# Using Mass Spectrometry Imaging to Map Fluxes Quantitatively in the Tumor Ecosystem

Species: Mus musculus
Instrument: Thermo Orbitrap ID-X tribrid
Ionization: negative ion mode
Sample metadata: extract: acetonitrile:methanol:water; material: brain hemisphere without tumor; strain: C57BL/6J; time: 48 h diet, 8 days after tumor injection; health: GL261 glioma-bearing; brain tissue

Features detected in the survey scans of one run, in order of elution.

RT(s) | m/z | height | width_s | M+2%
623 | 196.926 | 1.8e3 | 10 | -
625 | 572.813 | 7.3e3 | 57 | -
625 | 107.934 | 4.2e3 | 37 | -
625 | 90.971 | 4.0e3 | 43 | -
625 | 724.831 | 3.5e3 | 25 | -
625 | 200.953 | 3.4e3 | 80 | -
625 | 748.778 | 2.3e3 | 68 | -
625 | 702.851 | 2.2e3 | 20 | -
625 | 236.928 | 1.9e3 | 47 | -
625 | 610.797 | 1.8e3 | 39 | -
627 | 234.920 | 6.6e3 | 19 | -
627 | 138.935 | 5.9e3 | 8 | -
627 | 83.025 | 5.7e3 | 10 | -
627 | 92.025 | 3.8e3 | 95 | -
627 | 117.019 | 2.6e3 | 33 | -
627 | 197.040 | 2.4e3 | 8 | -
627 | 702.849 | 2.1e3 | 57 | -
627 | 632.780 | 1.7e3 | 35 | -
629 | 158.950 | 5.5e3 | 10 | -
629 | 172.958 | 3.0e3 | 43 | -
629 | 117.929 | 3.0e3 | 8 | -
629 | 154.947 | 2.8e3 | 10 | -
629 | 171.139 | 2.2e3 | 22 | -
633 | 482.845 | 2.0e3 | 35 | -
634 | 123.902 | 8.2e3 | 8 | -
634 | 175.960 | 7.7e3 | 19 | -
634 | 133.014 | 6.2e3 | 14 | -
634 | 85.030 | 3.8e3 | 19 | -
634 | 238.892 | 3.7e3 | 12 | -
634 | 91.040 | 2.9e3 | 10 | -
634 | 111.020 | 2.1e3 | 19 | -
636 | 92.022 | 7.3e3 | 14 | -
636 | 138.935 | 6.4e3 | 25 | -
636 | 157.949 | 5.0e3 | 23 | -
636 | 98.025 | 4.8e3 | 51 | -
636 | 197.040 | 2.2e3 | 10 | -
636 | 195.033 | 2.2e3 | 23 | -
636 | 179.056 | 2.0e3 | 21 | -
638 | 125.900 | 3.8e3 | 18 | -
638 | 87.004 | 3.0e3 | 20 | -
638 | 115.040 | 1.8e3 | 51 | -
642 | 93.001 | 3.2e4 | 14 | -
642 | 158.950 | 4.7e3 | 10 | -
642 | 172.958 | 1.9e3 | 16 | -
644 | 90.028 | 6.4e3 | 49 | -
644 | 83.025 | 5.2e3 | 10 | -
644 | 91.040 | 3.5e3 | 12 | -
644 | 560.840 | 3.1e3 | 21 | -
644 | 74.025 | 2.4e3 | 29 | -
644 | 77.970 | 2.3e3 | 27 | -
644 | 124.040 | 2.2e3 | 18 | -
646 | 350.914 | 1.5e4 | 27 | -
646 | 234.920 | 7.7e3 | 14 | -
646 | 96.977 | 5.5e3 | 41 | -
646 | 394.872 | 2.8e3 | 129 | -
646 | 242.979 | 2.7e3 | 10 | -
646 | 746.808 | 2.4e3 | 21 | -
648 | 116.928 | 2.3e4 | 10 | -
648 | 76.969 | 8.1e3 | 8 | -
648 | 154.947 | 3.5e3 | 23 | -
648 | 116.927 | 3.3e3 | 10 | -
648 | 93.009 | 2.4e3 | 31 | -
650 | 93.001 | 3.6e4 | 12 | -
650 | 176.961 | 9.9e3 | 66 | -
650 | 75.962 | 4.1e3 | 10 | -
650 | 85.030 | 4.1e3 | 23 | -
650 | 75.009 | 3.7e3 | 39 | -
650 | 117.019 | 2.3e3 | 45 | -
650 | 96.009 | 2.2e3 | 33 | -
650 | 197.040 | 2.1e3 | 25 | -
650 | 109.041 | 1.7e3 | 18 | -
652 | 194.906 | 3.5e4 | 10 | -
652 | 117.929 | 4.6e3 | 8 | -
652 | 90.971 | 4.2e3 | 14 | -
652 | 114.934 | 2.3e3 | 10 | -
652 | 116.035 | 2.0e3 | 10 | -
652 | 403.832 | 1.8e3 | 56 | -
654 | 350.914 | 1.2e4 | 37 | -
654 | 91.040 | 2.7e3 | 8 | -
654 | 548.852 | 1.8e3 | 41 | -
656 | 100.986 | 6.8e3 | 16 | -
656 | 125.900 | 4.7e3 | 8 | -
656 | 130.087 | 3.0e3 | 18 | -
656 | 726.795 | 2.4e3 | 64 | -
656 | 94.993 | 1.8e3 | 27 | -
656 | 195.033 | 1.7e3 | 31 | -
658 | 138.935 | 5.6e3 | 10 | -
658 | 91.031 | 5.6e3 | 35 | -
658 | 102.056 | 3.1e3 | 31 | -
658 | 142.051 | 2.4e3 | 49 | -
660 | 234.920 | 8.4e3 | 8 | -
660 | 75.962 | 4.7e3 | 19 | -
662 | 92.022 | 9.0e3 | 37 | -
662 | 175.960 | 7.7e3 | 31 | -
662 | 88.040 | 6.5e3 | 51 | -
662 | 90.971 | 4.4e3 | 8 | -
662 | 145.098 | 4.3e3 | 12 | -
662 | 121.029 | 3.0e3 | 21 | -
662 | 179.056 | 2.3e3 | 21 | -
662 | 116.035 | 2.2e3 | 16 | -
